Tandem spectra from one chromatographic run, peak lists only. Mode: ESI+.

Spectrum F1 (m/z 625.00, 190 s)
peak(393.2475, 1000)
peak(296.1610, 257)
peak(315.1342, 240)
peak(394.2502, 189)
peak(411.1924, 132)
peak(456.2128, 126)
peak(162.1024, 117)
peak(305.1570, 108)
peak(358.2704, 81)
peak(112.1123, 81)
peak(114.0920, 81)
peak(120.0812, 70)
peak(227.1762, 69)
peak(428.2191, 62)
peak(279.0942, 56)
peak(84.9603, 56)
peak(201.0477, 55)
peak(451.2135, 52)
peak(383.1973, 51)
peak(297.1635, 46)
peak(316.1375, 44)
peak(116.0704, 44)
peak(86.0971, 40)
peak(269.1303, 40)

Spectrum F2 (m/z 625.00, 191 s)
peak(393.2478, 1000)
peak(296.1611, 361)
peak(394.2504, 201)
peak(315.1348, 175)
peak(358.2710, 161)
peak(162.1026, 160)
peak(114.0922, 107)
peak(411.1924, 94)
peak(112.1123, 91)
peak(456.2129, 91)
peak(120.0809, 89)
peak(227.1759, 79)
peak(279.0939, 74)
peak(201.0474, 67)
peak(451.2151, 67)
peak(84.9599, 64)
peak(228.1607, 61)
peak(297.1630, 60)
peak(86.0966, 51)
peak(116.0712, 51)
peak(245.1870, 50)
peak(428.2177, 49)
peak(305.1581, 48)
peak(409.2199, 43)
peak(380.2178, 42)

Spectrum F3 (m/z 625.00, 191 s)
peak(393.2473, 1000)
peak(296.1609, 717)
peak(162.1023, 296)
peak(358.2702, 258)
peak(394.2492, 191)
peak(112.1124, 156)
peak(114.0921, 146)
peak(120.0810, 138)
peak(315.1349, 128)
peak(297.1621, 122)
peak(84.9600, 120)
peak(201.0471, 117)
peak(279.0933, 114)
peak(451.2150, 92)
peak(227.1762, 91)
peak(411.1926, 90)
peak(228.1602, 89)
peak(167.0613, 87)
peak(116.0701, 83)
peak(86.0970, 78)
peak(456.2125, 74)
peak(245.1858, 70)
peak(380.2151, 70)
peak(380.0962, 57)
peak(112.0402, 56)
peak(91.0543, 54)
peak(275.1461, 54)
peak(392.2152, 52)

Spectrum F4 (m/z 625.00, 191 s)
peak(296.1608, 1000)
peak(393.2474, 650)
peak(162.1027, 447)
peak(358.2697, 232)
peak(112.1123, 192)
peak(120.0810, 190)
peak(297.1633, 177)
peak(84.9603, 148)
peak(167.0614, 145)
peak(201.0473, 136)
peak(279.0940, 135)
peak(114.0920, 133)
peak(394.2497, 125)
peak(116.0705, 104)
peak(451.2151, 102)
peak(86.0972, 101)
peak(380.2150, 96)
peak(275.1465, 88)
peak(380.0971, 85)
peak(228.1602, 83)
peak(91.0546, 80)
peak(392.2162, 77)
peak(112.0403, 73)
peak(495.2393, 72)
peak(315.1353, 67)
peak(245.1851, 66)
peak(100.1126, 65)
peak(389.1802, 65)

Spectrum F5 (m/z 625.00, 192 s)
peak(296.1608, 1000)
peak(162.1028, 474)
peak(393.2473, 328)
peak(112.1126, 246)
peak(120.0811, 181)
peak(167.0619, 168)
peak(297.1631, 167)
peak(358.2705, 148)
peak(279.0936, 138)
peak(201.0476, 131)
peak(84.9601, 128)
peak(380.2151, 104)
peak(380.0961, 103)
peak(116.0711, 103)
peak(275.1477, 93)
peak(451.2151, 89)
peak(86.0967, 86)
peak(114.0922, 83)
peak(392.2148, 77)
peak(112.0400, 74)
peak(91.0547, 72)
peak(495.2423, 71)
peak(127.0740, 66)
peak(425.1435, 65)
peak(201.1239, 63)
peak(389.1783, 61)
peak(394.2497, 61)
peak(470.3694, 60)

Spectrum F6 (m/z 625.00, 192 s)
peak(296.1610, 1000)
peak(162.1025, 439)
peak(112.1125, 295)
peak(167.0612, 203)
peak(393.2473, 197)
peak(297.1633, 173)
peak(120.0809, 170)
peak(84.9601, 141)
peak(358.2703, 141)
peak(201.0474, 137)
peak(279.0945, 130)
peak(275.1471, 109)
peak(86.0966, 108)
peak(380.0961, 108)
peak(380.2159, 106)
peak(425.1435, 99)
peak(116.0700, 98)
peak(451.2151, 96)
peak(389.1786, 95)
peak(392.2145, 85)
peak(100.1129, 81)
peak(470.3706, 78)
peak(495.2427, 76)
peak(114.0921, 76)
peak(112.0399, 71)
peak(91.0547, 71)
peak(379.1016, 70)
peak(201.1238, 66)

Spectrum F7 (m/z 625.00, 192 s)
peak(296.1611, 1000)
peak(162.1026, 440)
peak(112.1126, 344)
peak(358.2707, 210)
peak(167.0616, 200)
peak(297.1633, 176)
peak(393.2477, 157)
peak(120.0811, 157)
peak(425.1420, 139)
peak(84.9601, 127)
peak(279.0938, 126)
peak(201.0475, 126)
peak(380.0963, 125)
peak(275.1472, 117)
peak(379.1010, 112)
peak(86.0966, 103)
peak(380.2159, 103)
peak(100.1124, 101)
peak(116.0708, 98)
peak(389.1787, 97)
peak(392.2155, 96)
peak(451.2141, 88)
peak(91.0550, 82)
peak(470.3710, 81)
peak(495.2407, 78)
peak(201.1245, 75)
peak(112.0399, 72)
peak(169.0781, 71)

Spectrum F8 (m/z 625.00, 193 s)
peak(296.1612, 1000)
peak(162.1029, 477)
peak(112.1125, 270)
peak(358.2706, 247)
peak(167.0615, 200)
peak(297.1635, 172)
peak(120.0807, 141)
peak(279.0947, 136)
peak(393.2468, 135)
peak(84.9598, 124)
peak(380.2168, 124)
peak(380.0971, 117)
peak(201.0480, 116)
peak(275.1460, 111)
peak(425.1418, 109)
peak(86.0971, 108)
peak(389.1781, 106)
peak(470.3699, 105)
peak(379.0996, 104)
peak(100.1124, 99)
peak(392.2165, 89)
peak(116.0706, 78)
peak(451.2169, 77)
peak(169.0767, 75)
peak(495.2422, 75)
peak(112.0402, 73)
peak(91.0547, 70)
peak(245.1863, 68)

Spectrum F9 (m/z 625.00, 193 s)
peak(296.1611, 1000)
peak(162.1029, 476)
peak(297.1630, 173)
peak(358.2704, 151)
peak(167.0614, 136)
peak(112.1127, 126)
peak(470.3709, 117)
peak(380.2154, 102)
peak(393.2467, 92)
peak(279.0946, 91)
peak(120.0810, 86)
peak(380.0970, 86)
peak(389.1786, 84)
peak(84.9602, 83)
peak(201.0466, 73)
peak(86.0970, 69)
peak(100.1126, 67)
peak(169.0764, 62)
peak(392.2154, 61)
peak(275.1462, 61)
peak(379.0999, 60)
peak(116.0710, 51)
peak(495.2401, 50)
peak(114.0926, 49)
peak(451.2158, 49)
peak(115.0541, 47)
peak(425.1435, 47)
peak(163.1055, 45)

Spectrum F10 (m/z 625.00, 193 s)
peak(296.1612, 1000)
peak(162.1028, 462)
peak(297.1638, 171)
peak(380.2155, 102)
peak(167.0613, 97)
peak(470.3701, 95)
peak(112.1123, 56)
peak(393.2463, 56)
peak(389.1779, 55)
peak(120.0812, 55)
peak(84.9604, 54)
peak(279.0936, 52)
peak(169.0767, 51)
peak(163.1055, 51)
peak(201.0472, 49)
peak(358.2700, 49)
peak(86.0970, 47)
peak(380.0957, 47)
peak(392.2163, 45)
peak(147.0803, 42)
peak(275.1469, 42)

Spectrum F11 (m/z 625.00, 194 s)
peak(296.1608, 1000)
peak(162.1026, 456)
peak(297.1636, 167)
peak(167.0612, 114)
peak(380.2148, 105)
peak(470.3705, 97)
peak(393.2465, 57)
peak(169.0760, 56)
peak(392.2156, 55)
peak(279.0934, 52)
peak(380.0950, 52)
peak(389.1784, 49)
peak(163.1057, 47)
peak(275.1465, 46)
peak(112.1120, 45)
peak(84.9602, 45)
peak(201.0473, 44)
peak(120.0811, 42)
peak(86.0967, 41)

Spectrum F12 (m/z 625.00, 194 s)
peak(296.1605, 1000)
peak(162.1028, 460)
peak(167.0609, 203)
peak(297.1629, 171)
peak(380.2152, 124)
peak(470.3694, 107)
peak(392.2148, 100)
peak(393.2448, 94)
peak(169.0760, 85)
peak(275.1465, 78)
peak(389.1774, 73)
peak(279.0937, 69)
peak(380.0945, 67)
peak(140.0500, 66)
peak(201.0468, 63)
peak(84.9598, 60)
peak(120.0814, 56)
peak(459.1970, 55)
peak(112.1124, 52)
peak(86.0965, 52)
peak(163.1050, 49)
peak(112.0400, 48)
peak(115.0541, 45)
peak(168.0661, 43)
peak(147.0788, 42)

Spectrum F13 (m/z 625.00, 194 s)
peak(296.1613, 1000)
peak(162.1025, 430)
peak(167.0613, 374)
peak(392.2156, 212)
peak(297.1623, 198)
peak(393.2453, 192)
peak(459.1977, 190)
peak(470.3708, 178)
peak(275.1466, 171)
peak(380.2155, 166)
peak(169.0768, 165)
peak(380.0960, 140)
peak(112.0401, 137)
peak(140.0503, 122)
peak(84.9601, 121)
peak(389.1778, 120)
peak(279.0943, 116)
peak(201.0476, 103)
peak(112.1123, 82)
peak(115.0545, 81)
peak(120.0811, 80)
peak(371.1967, 78)
peak(86.0965, 76)
peak(168.0659, 74)
peak(91.0547, 74)
peak(116.0713, 74)
peak(136.0757, 71)
peak(114.0925, 69)

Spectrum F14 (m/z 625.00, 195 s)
peak(296.1609, 1000)
peak(167.0614, 758)
peak(459.1975, 503)
peak(162.1027, 440)
peak(392.2159, 397)
peak(112.0400, 387)
peak(393.2468, 384)
peak(470.3703, 356)
peak(169.0763, 339)
peak(275.1470, 324)
peak(380.0956, 308)
peak(380.2150, 287)
peak(389.1781, 285)
peak(279.0938, 238)
peak(201.0476, 229)
peak(140.0507, 226)
peak(84.9598, 223)
peak(371.1969, 198)
peak(297.1627, 189)
peak(86.0969, 185)
peak(112.1125, 183)
peak(495.2404, 174)
peak(115.0545, 159)
peak(136.0750, 159)
peak(116.0701, 153)
peak(120.0806, 147)
peak(581.2058, 141)
peak(168.0656, 136)

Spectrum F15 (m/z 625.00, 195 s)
peak(167.0616, 1000)
peak(393.2469, 851)
peak(459.1970, 802)
peak(296.1606, 712)
peak(112.0397, 684)
peak(169.0763, 676)
peak(380.2162, 669)
peak(389.1780, 649)
peak(392.2157, 639)
peak(380.0959, 638)
peak(470.3692, 482)
peak(279.0945, 481)
peak(84.9603, 458)
peak(275.1463, 432)
peak(371.1976, 396)
peak(162.1009, 390)
peak(201.0464, 383)
peak(495.2423, 368)
peak(112.1130, 363)
peak(86.0968, 316)
peak(115.0542, 315)
peak(136.0755, 307)
peak(140.0499, 297)
peak(120.0808, 293)
peak(297.1449, 269)
peak(91.0544, 258)
peak(405.1730, 252)
peak(190.1235, 245)

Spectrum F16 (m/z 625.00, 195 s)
peak(393.2462, 1000)
peak(380.2151, 860)
peak(380.0954, 791)
peak(389.1786, 782)
peak(392.2152, 701)
peak(167.0619, 630)
peak(169.0767, 621)
peak(459.1975, 523)
peak(279.0944, 522)
peak(371.1974, 508)
peak(112.0396, 469)
peak(201.0476, 435)
peak(84.9603, 418)
peak(470.3715, 388)
peak(86.0967, 380)
peak(112.1126, 365)
peak(120.0816, 351)
peak(495.2404, 338)
peak(275.1469, 332)
peak(150.0553, 294)
peak(190.1225, 279)
peak(136.0759, 272)
peak(116.0704, 271)
peak(296.1614, 258)
peak(115.0539, 249)
peak(127.0730, 247)
peak(202.0599, 239)
peak(91.0544, 233)

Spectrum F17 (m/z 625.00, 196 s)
peak(380.0959, 1000)
peak(393.2451, 852)
peak(380.2152, 656)
peak(389.1786, 630)
peak(392.2162, 598)
peak(169.0763, 474)
peak(371.1974, 425)
peak(201.0475, 392)
peak(86.0969, 369)
peak(279.0937, 361)
peak(470.3714, 317)
peak(84.9602, 314)
peak(495.2413, 308)
peak(112.1126, 266)
peak(115.0543, 258)
peak(150.0553, 257)
peak(167.0614, 252)
peak(120.0813, 236)
peak(202.0594, 219)
peak(275.1469, 218)
peak(149.0243, 203)
peak(204.9815, 200)
peak(112.0396, 199)
peak(116.0711, 195)
peak(228.0412, 195)
peak(184.0737, 194)
peak(394.2500, 191)
peak(136.0760, 187)

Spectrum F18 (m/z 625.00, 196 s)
peak(380.0956, 1000)
peak(393.2462, 467)
peak(169.0764, 313)
peak(380.2145, 307)
peak(389.1776, 302)
peak(392.2158, 258)
peak(371.1960, 250)
peak(150.0550, 214)
peak(86.0968, 210)
peak(470.3696, 207)
peak(112.1123, 166)
peak(495.2400, 164)
peak(279.0934, 162)
peak(201.0478, 162)
peak(84.9600, 161)
peak(115.0545, 160)
peak(381.0995, 153)
peak(204.9814, 152)
peak(149.0241, 149)
peak(385.9730, 131)
peak(357.0182, 131)
peak(218.0424, 127)
peak(184.0736, 122)
peak(135.0321, 118)
peak(266.1835, 116)
peak(91.0550, 109)
peak(120.0812, 107)
peak(116.0706, 103)

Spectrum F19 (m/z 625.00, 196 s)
peak(380.0952, 1000)
peak(393.2471, 345)
peak(169.0766, 306)
peak(389.1781, 222)
peak(150.0550, 197)
peak(371.1965, 178)
peak(470.3695, 168)
peak(279.0938, 163)
peak(380.2132, 159)
peak(86.0966, 154)
peak(381.0991, 154)
peak(204.9813, 147)
peak(385.9719, 141)
peak(201.0475, 137)
peak(115.0544, 133)
peak(357.0194, 133)
peak(392.2156, 131)
peak(218.0425, 125)
peak(495.2401, 125)
peak(112.1124, 115)
peak(84.9600, 114)
peak(95.0501, 106)
peak(149.0233, 102)
peak(266.1839, 94)
peak(329.0864, 89)
peak(135.0314, 86)
peak(178.0512, 79)
peak(120.0813, 78)

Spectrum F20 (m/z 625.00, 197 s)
peak(380.0956, 1000)
peak(393.2466, 455)
peak(169.0766, 334)
peak(389.1777, 235)
peak(204.9813, 197)
peak(371.1965, 183)
peak(150.0555, 172)
peak(357.0184, 165)
peak(115.0545, 157)
peak(385.9724, 157)
peak(279.0948, 148)
peak(381.0997, 147)
peak(149.0237, 129)
peak(201.0479, 126)
peak(495.2403, 125)
peak(86.0967, 121)
peak(470.3699, 116)
peak(135.0342, 114)
peak(84.9602, 111)
peak(425.1429, 110)
peak(394.2480, 105)
peak(218.0426, 104)
peak(380.2130, 102)
peak(112.1121, 101)
peak(95.0503, 89)
peak(329.0845, 88)
peak(266.1835, 85)
peak(164.1073, 81)

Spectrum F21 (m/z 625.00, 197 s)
peak(393.2467, 1000)
peak(380.0950, 808)
peak(169.0761, 373)
peak(204.9811, 265)
peak(371.1967, 235)
peak(385.9728, 229)
peak(357.0183, 224)
peak(389.1776, 217)
peak(394.2491, 210)
peak(115.0539, 166)
peak(201.0475, 154)
peak(279.0932, 152)
peak(149.0234, 151)
peak(495.2413, 144)
peak(164.1064, 131)
peak(381.0984, 131)
peak(112.1121, 130)
peak(150.0553, 127)
peak(425.1435, 116)
peak(86.0965, 114)
peak(84.9602, 112)
peak(515.1733, 108)
peak(218.0426, 106)
peak(120.0807, 89)
peak(166.0860, 88)
peak(91.0543, 87)
peak(366.2360, 86)
peak(509.2213, 85)

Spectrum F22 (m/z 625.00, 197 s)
peak(393.2470, 1000)
peak(380.0956, 295)
peak(204.9807, 203)
peak(394.2491, 202)
peak(169.0763, 199)
peak(357.0184, 176)
peak(385.9719, 174)
peak(389.1776, 164)
peak(371.1972, 159)
peak(149.0235, 123)
peak(495.2409, 115)
peak(164.1066, 115)
peak(115.0545, 109)
peak(112.1122, 105)
peak(515.1738, 103)
peak(201.0471, 101)
peak(279.0934, 100)
peak(84.9597, 80)
peak(86.0969, 73)
peak(120.0815, 68)
peak(166.0869, 68)
peak(509.2177, 68)
peak(91.0546, 65)
peak(409.2195, 64)
peak(307.1151, 63)
peak(220.9535, 63)
peak(366.2351, 60)
peak(425.1426, 59)

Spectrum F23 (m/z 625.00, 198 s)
peak(393.2472, 1000)
peak(389.1773, 224)
peak(204.9805, 222)
peak(357.0187, 214)
peak(371.1978, 206)
peak(394.2483, 199)
peak(385.9716, 199)
peak(380.0959, 146)
peak(495.2406, 145)
peak(169.0769, 140)
peak(279.0932, 135)
peak(164.1066, 134)
peak(149.0233, 131)
peak(515.1730, 128)
peak(201.0466, 120)
peak(112.1124, 116)
peak(84.9596, 101)
peak(115.0540, 96)
peak(166.0862, 92)
peak(307.1160, 91)
peak(363.1628, 88)
peak(120.0808, 81)
peak(220.9538, 73)
peak(509.2206, 73)
peak(86.0965, 72)
peak(91.0543, 72)
peak(457.3384, 69)
peak(116.0700, 67)

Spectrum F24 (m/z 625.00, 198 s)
peak(393.2470, 1000)
peak(389.1781, 452)
peak(204.9813, 364)
peak(371.1962, 346)
peak(385.9719, 338)
peak(357.0182, 329)
peak(164.1066, 250)
peak(515.1732, 234)
peak(495.2399, 232)
peak(149.0231, 217)
peak(201.0471, 213)
peak(279.0931, 209)
peak(394.2484, 205)
peak(112.1122, 179)
peak(363.1634, 177)
peak(169.0766, 171)
peak(307.1160, 164)
peak(84.9600, 151)
peak(115.0535, 131)
peak(91.0546, 129)
peak(166.0859, 122)
peak(120.0814, 121)
peak(509.2192, 114)
peak(162.0567, 113)
peak(255.0854, 111)
peak(86.0972, 110)
peak(136.0758, 98)
peak(114.0918, 97)

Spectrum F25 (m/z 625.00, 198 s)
peak(393.2462, 1000)
peak(204.9815, 867)
peak(371.1963, 831)
peak(389.1768, 819)
peak(385.9724, 795)
peak(515.1737, 781)
peak(357.0183, 735)
peak(164.1069, 592)
peak(149.0237, 521)
peak(495.2408, 495)
peak(279.0933, 473)
peak(363.1631, 449)
peak(201.0471, 438)
peak(112.1123, 400)
peak(84.9602, 389)
peak(255.0848, 346)
peak(169.0746, 315)
peak(307.1148, 314)
peak(120.0810, 298)
peak(509.2220, 296)
peak(349.1819, 292)
peak(162.0550, 289)
peak(91.0545, 279)
peak(470.3692, 264)
peak(312.1951, 258)
peak(115.0540, 252)
peak(394.2482, 248)
peak(86.0965, 245)

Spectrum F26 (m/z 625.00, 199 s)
peak(515.1740, 1000)
peak(371.1969, 696)
peak(204.9814, 615)
peak(385.9721, 590)
peak(357.0193, 587)
peak(389.1776, 533)
peak(164.1074, 472)
peak(149.0240, 420)
peak(495.2409, 419)
peak(363.1627, 416)
peak(279.0941, 380)
peak(349.1835, 375)
peak(201.0477, 370)
peak(470.3705, 352)
peak(112.1127, 336)
peak(255.0854, 323)
peak(307.1166, 283)
peak(393.2469, 274)
peak(84.9599, 273)
peak(120.0809, 239)
peak(162.0553, 239)
peak(516.1785, 223)
peak(91.0546, 218)
peak(136.0759, 217)
peak(86.0966, 212)
peak(169.0772, 211)
peak(509.1745, 209)
peak(114.0924, 197)

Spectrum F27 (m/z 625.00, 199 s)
peak(515.1738, 1000)
peak(204.9813, 463)
peak(357.0190, 451)
peak(371.1974, 450)
peak(385.9722, 437)
peak(349.1839, 375)
peak(470.3702, 330)
peak(164.1073, 325)
peak(363.1633, 320)
peak(149.0237, 309)
peak(509.1775, 299)
peak(495.2419, 256)
peak(255.0849, 250)
peak(389.1780, 242)
peak(201.0477, 217)
peak(307.1169, 216)
peak(279.0938, 214)
peak(112.1124, 195)
peak(516.1784, 192)
peak(84.9601, 175)
peak(120.0817, 166)
peak(91.0543, 151)
peak(162.0560, 150)
peak(483.1489, 142)
peak(372.1982, 130)
peak(86.0966, 125)
peak(136.0749, 124)
peak(312.1963, 120)

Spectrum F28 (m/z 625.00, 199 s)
peak(515.1736, 1000)
peak(204.9809, 666)
peak(349.1828, 586)
peak(385.9718, 562)
peak(357.0181, 553)
peak(371.1964, 467)
peak(509.1743, 434)
peak(164.1071, 400)
peak(470.3702, 384)
peak(307.1154, 381)
peak(149.0235, 344)
peak(363.1627, 343)
peak(255.0849, 329)
peak(495.2397, 255)
peak(279.0941, 254)
peak(201.0473, 243)
peak(312.1960, 230)
peak(483.1487, 229)
peak(112.1120, 215)
peak(516.1776, 215)
peak(120.0809, 180)
peak(282.1317, 179)
peak(84.9599, 170)
peak(389.1775, 161)
peak(136.0755, 159)
peak(91.0548, 159)
peak(162.0551, 157)
peak(111.0451, 156)

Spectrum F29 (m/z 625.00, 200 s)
peak(349.1832, 1000)
peak(307.1159, 745)
peak(515.1746, 714)
peak(204.9815, 713)
peak(385.9724, 665)
peak(357.0187, 601)
peak(371.1972, 517)
peak(164.1074, 460)
peak(483.1481, 438)
peak(363.1633, 428)
peak(509.1769, 422)
peak(470.3705, 416)
peak(149.0236, 390)
peak(255.0847, 378)
peak(312.1969, 306)
peak(495.2406, 256)
peak(201.0481, 231)
peak(279.0931, 219)
peak(112.1124, 209)
peak(139.0517, 200)
peak(282.1322, 197)
peak(526.1546, 196)
peak(120.0817, 195)
peak(392.2173, 182)
peak(121.0377, 175)
peak(114.0929, 167)
peak(84.9600, 166)
peak(111.0445, 165)

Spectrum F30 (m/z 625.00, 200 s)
peak(349.1837, 1000)
peak(307.1154, 676)
peak(371.1970, 507)
peak(204.9810, 466)
peak(357.0190, 437)
peak(483.1480, 436)
peak(385.9723, 435)
peak(363.1631, 300)
peak(255.0848, 277)
peak(164.1071, 267)
peak(149.0238, 247)
peak(515.1744, 219)
peak(470.3697, 214)
peak(392.2157, 194)
peak(162.0550, 182)
peak(312.1958, 177)
peak(495.2416, 170)
peak(112.1124, 169)
peak(279.0942, 159)
peak(282.1323, 156)
peak(350.1861, 154)
peak(111.0451, 142)
peak(139.0505, 140)
peak(201.0483, 139)
peak(526.1551, 139)
peak(120.0809, 137)
peak(509.1767, 135)
peak(372.1999, 131)

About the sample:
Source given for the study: cover crops
This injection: setting: hydroponic; method: UPLC T3 column, positive mode, Q-TOF DIA; material: root exudate
Project: CoverCrop RootExudates LCMS/MS DIA
Tags: cover crops, root exudates
